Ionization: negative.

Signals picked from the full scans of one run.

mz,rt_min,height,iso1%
115.004,4.95,1.3e2,-
678.136,4.95,8.0e1,-
394.996,4.95,6.3e1,-
790.986,4.95,6.2e1,-
222.054,4.95,5.8e1,-
484.966,4.95,5.7e1,-
1179.286,4.98,2.4e2,56
567.140,4.98,8.2e1,-
1375.345,5.00,1.7e2,64
1197.302,5.00,5.4e1,-
389.124,5.02,1.2e2,-
160.893,5.02,7.1e1,-
416.108,5.02,3.8e1,-
416.105,5.10,9.1e2,-
144.895,5.13,2.3e1,-
161.893,5.17,3.6e1,-
302.793,5.20,2.1e1,-
416.108,5.25,8.2e1,-
250.945,5.25,2.2e1,-
419.135,5.29,8.5e1,-
758.257,5.32,2.0e1,-
144.898,5.36,2.4e1,-
592.175,5.41,2.2e2,-
161.893,5.63,3.9e1,-
592.173,5.73,3.9e1,-
143.897,5.73,2.3e1,-
158.894,5.75,3.2e1,-
116.929,5.78,3.1e1,-
144.896,5.78,2.2e1,-
492.103,6.02,1.5e2,-
354.106,6.02,2.0e1,-
341.109,6.04,2.6e1,-
158.894,6.12,3.0e1,-
591.170,6.17,4.5e1,-
591.177,6.19,5.2e1,-
140.899,6.26,2.0e1,-
248.940,6.27,2.1e1,-
146.899,6.29,2.8e1,-
158.894,6.31,3.1e1,-
144.897,6.32,2.2e1,-
164.893,6.41,2.7e1,-
162.893,6.50,7.2e1,-
146.902,6.50,3.7e1,-
143.900,6.50,2.4e1,-
827.293,6.65,2.2e1,-
306.079,6.67,2.1e1,-
159.894,6.82,4.6e1,-
146.899,6.84,2.1e1,-
164.895,6.97,3.8e1,-
158.894,6.99,3.2e1,-
144.895,7.07,2.5e1,-
156.895,7.09,3.8e1,-
146.901,7.19,2.7e1,-
146.897,7.33,2.6e1,-
164.894,7.45,3.6e1,-
161.894,7.46,2.9e1,-
144.894,7.48,2.5e1,-
164.894,7.53,3.6e1,-
143.900,7.57,2.1e1,-
160.893,7.62,4.9e1,-
146.898,7.62,3.1e1,-
144.894,7.84,1.9e1,-
164.893,7.89,3.4e1,-
122.970,7.91,3.5e1,-
161.893,7.92,3.2e1,-
566.215,7.92,2.0e1,-
146.897,8.04,2.1e1,-
143.902,8.09,1.9e1,-
161.897,8.11,2.8e1,-
156.898,8.21,3.0e1,-
144.895,8.31,2.6e1,-
164.895,8.37,3.5e1,-
146.897,8.40,3.0e1,-
161.895,8.45,2.6e1,-
200.894,8.48,2.0e1,-
164.898,8.52,3.3e1,-
100.931,8.54,1.9e1,-
161.893,8.59,3.9e1,-
142.896,8.60,1.9e1,-
159.894,8.65,3.6e1,-
552.237,8.67,6.5e1,33
144.896,8.67,2.5e1,-
178.847,8.67,2.2e1,-
143.899,8.74,2.1e1,-
164.896,8.77,3.0e1,-
116.929,8.79,7.5e1,-
115.920,8.79,2.9e1,-
156.895,8.84,3.4e1,-
146.899,8.86,2.7e1,-
146.895,8.96,1.9e1,-
200.892,8.99,2.6e1,-
115.922,9.05,2.7e1,-
158.892,9.06,2.5e1,-
531.083,9.06,2.5e1,-
530.091,9.13,6.3e1,-
100.969,9.16,7.6e1,-
200.890,9.30,1.9e1,-
236.106,9.32,2.0e1,-
142.892,9.33,2.1e1,-
156.896,9.35,3.1e1,-
161.895,9.35,2.5e1,-
164.894,9.37,2.7e1,-
146.897,9.37,2.5e1,-
146.901,9.39,2.0e1,-
159.894,9.44,3.9e1,-
144.893,9.49,1.9e1,-
144.892,9.69,2.7e1,-
160.892,9.73,3.8e1,-
158.893,9.76,2.5e1,-
164.896,9.78,2.7e1,-
200.891,9.79,2.5e1,-
159.894,9.84,3.4e1,-
160.892,10.07,3.9e1,-
161.896,10.07,2.4e1,-
146.894,10.08,2.6e1,-
161.891,10.13,2.7e1,-
144.893,10.13,2.0e1,-
100.935,10.15,2.3e1,-
146.900,10.15,2.2e1,-
161.895,10.24,2.6e1,-
721.366,10.27,2.7e1,-
162.893,10.29,5.3e1,-
100.933,10.41,2.0e1,-
161.894,10.46,2.8e1,-
158.894,10.52,2.3e1,-
146.897,10.56,2.3e1,-
156.898,10.61,3.1e1,-
164.893,10.61,2.5e1,-
144.896,10.61,2.1e1,-
156.895,10.68,2.6e1,-
164.898,10.81,2.1e1,-
164.892,10.88,2.4e1,-
146.904,10.93,2.0e1,-
159.896,10.95,2.8e1,-
100.932,11.02,1.9e1,-
476.276,11.19,2.0e1,-
146.900,11.20,2.1e1,-
160.894,11.26,3.2e1,-
156.895,11.26,2.8e1,-
100.935,11.31,2.5e1,-
158.894,11.31,1.9e1,-
162.894,11.32,4.7e1,-
200.893,11.37,3.5e1,-
161.897,11.37,2.2e1,-
164.895,11.44,2.6e1,-
122.971,11.60,2.9e1,-
159.897,11.70,2.7e1,-
200.892,11.77,2.6e1,-
505.259,11.77,1.9e1,-
265.148,11.82,5.1e1,-
146.899,11.92,2.0e1,-
200.894,11.97,3.0e1,-
100.935,11.97,2.3e1,-
156.896,11.97,2.0e1,-
452.275,12.04,2.2e1,-
159.894,12.06,2.6e1,-
162.893,12.14,4.2e1,-
200.895,12.19,3.4e1,-
122.970,12.21,2.8e1,-
159.895,12.23,2.3e1,-
159.897,12.45,2.0e1,-
156.896,12.46,2.0e1,-
161.897,12.51,2.3e1,-
445.238,12.60,8.0e1,-
200.893,12.62,3.4e1,25
485.285,12.65,9.0e1,40
446.245,12.65,2.7e1,-
162.892,12.70,2.9e1,-
122.969,12.80,2.8e1,-
160.893,12.94,2.4e1,-
311.170,12.97,2.0e1,-
800.550,13.01,2.2e1,-
485.290,13.02,3.7e1,-
311.176,13.06,2.5e1,-
485.284,13.19,3.1e1,-
309.177,13.31,2.1e1,-
100.934,13.38,3.3e1,-
637.273,13.45,2.4e1,-
826.568,13.47,1.9e1,-
122.970,13.48,2.6e1,-
485.287,13.50,2.7e1,-
309.173,13.53,2.7e1,-
100.933,13.70,2.7e1,-
800.546,13.81,3.4e1,-
485.281,13.81,2.1e1,-
164.894,13.81,1.9e1,-
144.897,13.82,2.1e1,-
159.893,13.91,1.9e1,-
117.928,13.96,2.2e1,-
146.900,13.99,1.9e1,-
800.540,14.03,3.9e1,-
800.553,14.08,4.1e1,-
826.572,14.16,2.6e1,-
200.889,14.20,3.3e1,-
156.895,14.23,1.9e1,-
800.543,14.32,4.3e1,-
200.894,14.33,2.9e1,-
800.555,14.37,3.9e1,-
826.562,14.39,3.2e1,-
653.254,14.39,2.7e1,-
160.893,14.39,2.2e1,-
800.541,14.47,5.1e1,64
655.418,14.52,2.3e1,-
156.896,14.56,2.1e1,-
122.970,14.67,1.9e1,-
826.557,14.69,2.9e1,-
200.892,14.76,3.1e1,-
161.892,14.76,2.4e1,-
447.254,14.78,6.9e1,-
169.876,14.84,2.1e1,-
164.897,14.86,1.9e1,-
164.894,14.90,2.0e1,-
156.899,14.96,2.5e1,-
925.234,14.96,2.2e1,61
800.550,14.98,7.2e1,45
144.893,14.98,2.6e1,-
161.895,14.98,2.6e1,-
178.848,14.98,2.0e1,-
260.822,15.01,2.2e1,-
240.871,15.01,2.1e1,-
353.202,15.07,2.9e1,-
240.867,15.08,2.0e1,-
262.823,15.08,1.9e1,-
164.895,15.10,2.9e1,-
714.184,15.12,2.0e1,67
146.897,15.13,3.0e1,-
828.580,15.15,2.5e1,-
325.184,15.17,2.2e1,-
114.936,15.17,1.9e1,-
803.566,15.18,3.6e1,-
161.893,15.18,2.5e1,-
100.969,15.20,3.2e1,-
485.281,15.22,2.5e1,-
142.891,15.24,1.9e1,-
802.560,15.25,8.0e1,-
353.204,15.25,2.3e1,-
143.898,15.25,2.1e1,-
801.558,15.29,3.6e1,-
159.893,15.29,3.5e1,-
826.559,15.32,3.6e1,63
161.896,15.32,2.9e1,-
162.893,15.35,6.1e1,-
160.894,15.35,4.4e1,-
178.847,15.35,2.5e1,-
146.900,15.35,2.4e1,-
714.508,15.37,2.5e1,-
156.896,15.39,3.0e1,-
240.872,15.39,2.0e1,-
694.426,15.42,4.7e1,-
714.173,15.44,1.9e1,-
829.576,15.46,3.1e1,42
713.186,15.49,4.8e1,-
144.892,15.49,3.0e1,-
801.525,15.49,2.2e1,-
828.575,15.51,4.2e1,-
146.895,15.51,2.3e1,-
925.238,15.52,4.2e1,-
875.491,15.52,2.2e1,-
116.927,15.56,2.0e2,-
160.892,15.56,3.9e1,-
158.898,15.56,2.2e1,-
695.444,15.58,2.6e1,-
164.898,15.59,2.8e1,-
714.193,15.59,2.5e1,-
114.936,15.59,1.9e1,-
178.844,15.61,2.4e1,-
200.856,15.61,2.0e1,-
802.564,15.63,2.3e2,-
325.189,15.64,2.6e1,-
874.496,15.66,2.5e1,-
792.536,15.68,2.5e1,-
169.878,15.68,1.9e1,-
293.181,15.71,2.0e1,-
688.458,15.73,5.6e1,-
694.427,15.75,5.2e1,-
134.893,15.75,2.4e1,-
164.895,15.76,2.1e1,-
803.568,15.78,1.2e2,30
160.894,15.81,3.6e1,-
695.429,15.81,2.7e1,-
800.562,15.81,1.9e1,-
156.892,15.83,2.9e1,-
804.581,15.85,3.4e1,-
485.281,15.85,2.3e1,-
694.435,15.86,4.9e1,-
200.858,15.86,3.3e1,-
159.895,15.86,2.9e1,-
926.225,15.93,2.5e1,-
134.897,15.95,2.5e1,-
158.894,15.95,2.1e1,-
178.843,15.98,3.4e1,-
160.895,16.02,2.9e1,-
689.472,16.03,2.3e1,-
713.182,16.10,4.2e1,-
164.896,16.10,2.0e1,-
433.333,16.10,1.9e1,-
485.289,16.15,2.4e1,-
176.848,16.19,2.1e1,-
117.924,16.20,4.0e1,-
134.894,16.24,2.0e1,-
101.936,16.31,2.7e1,-
485.281,16.32,1.9e1,-
907.555,16.34,2.7e1,-
847.444,16.34,2.2e1,-
881.501,16.36,4.6e1,-
954.546,16.36,4.4e1,-
160.891,16.37,2.0e1,-
218.832,16.39,2.4e1,-
201.856,16.41,2.0e1,-
159.895,16.43,2.7e1,-
325.185,16.48,2.1e1,-
117.927,16.49,4.3e1,-
199.851,16.53,5.2e1,-
925.233,16.53,3.4e1,50
115.920,16.54,3.4e2,-
384.701,16.60,1.9e1,-
383.712,16.61,3.7e1,-
234.821,16.61,2.3e1,-
200.859,16.70,1.0e2,-
201.859,16.70,3.0e1,-
113.928,16.71,3.5e1,-
713.182,16.71,2.2e1,-
293.183,16.75,2.7e1,-
791.497,16.95,1.8e3,46
719.439,16.95,9.2e2,-
679.407,16.95,7.5e2,40
745.491,16.95,1.3e2,54
639.373,16.95,1.3e2,-
713.192,16.95,3.8e1,-
485.282,16.95,3.4e1,-
726.418,16.95,3.1e1,-
685.383,16.97,5.0e2,-
613.324,16.97,1.7e2,-
653.357,16.97,1.5e2,-
655.369,16.97,1.3e2,-
573.295,16.97,8.8e1,-
804.410,16.97,3.0e1,-
926.236,16.99,2.0e1,-
397.225,17.02,2.1e1,-
184.865,17.05,2.3e1,-
383.712,17.07,3.0e1,-
925.234,17.09,3.1e1,-
117.924,17.12,3.3e1,-
142.882,17.14,2.0e1,-
100.934,17.16,1.7e2,-
101.933,17.16,3.4e1,-
981.588,17.16,2.2e1,-
178.844,17.17,2.5e1,-
926.239,17.17,2.3e1,-
383.704,17.19,2.3e1,-
182.990,17.22,3.0e1,-
201.860,17.26,3.0e1,-
325.185,17.31,2.2e1,-
926.260,17.33,2.0e1,-
178.841,17.38,2.4e1,-
113.926,17.39,2.3e1,-
117.927,17.43,3.2e1,-
169.878,17.46,2.8e1,-
144.885,17.46,2.4e1,-
819.530,17.48,3.8e2,54
707.435,17.48,1.6e2,-
714.421,17.48,5.3e1,-
713.181,17.48,3.5e1,-
113.928,17.50,2.6e1,-
201.859,17.53,2.0e1,-
293.180,17.56,7.9e1,-
925.230,17.58,3.3e1,64
485.280,17.62,2.7e1,-
695.553,17.62,2.1e1,-
169.875,17.63,3.4e1,-
485.290,17.63,3.3e1,-
167.880,17.63,2.7e1,-
167.877,17.65,2.0e1,-
588.899,17.68,3.5e1,-
316.948,17.70,5.3e1,-
452.926,17.70,5.0e1,-
656.884,17.70,3.3e1,-
112.986,17.72,1.5e2,-
384.937,17.72,5.4e1,-
520.912,17.72,4.7e1,-
180.975,17.72,2.7e1,-
808.830,17.72,1.9e1,-
248.963,17.73,7.4e1,-
157.014,17.73,1.9e1,-
129.976,17.73,1.9e1,-
144.926,17.75,1.9e1,-
158.912,17.77,7.5e1,-
730.564,17.80,5.2e1,-
143.899,17.84,3.6e1,-
103.921,17.89,6.3e1,-
263.865,17.92,4.9e1,-
761.596,17.92,3.3e1,-
755.567,17.92,2.3e1,-
303.859,17.92,2.0e1,-
307.858,17.94,1.2e2,-
570.709,17.94,6.3e1,-
420.793,17.94,5.5e1,-
498.714,17.94,4.3e1,-
642.626,17.94,3.8e1,-
539.713,17.94,3.7e1,-
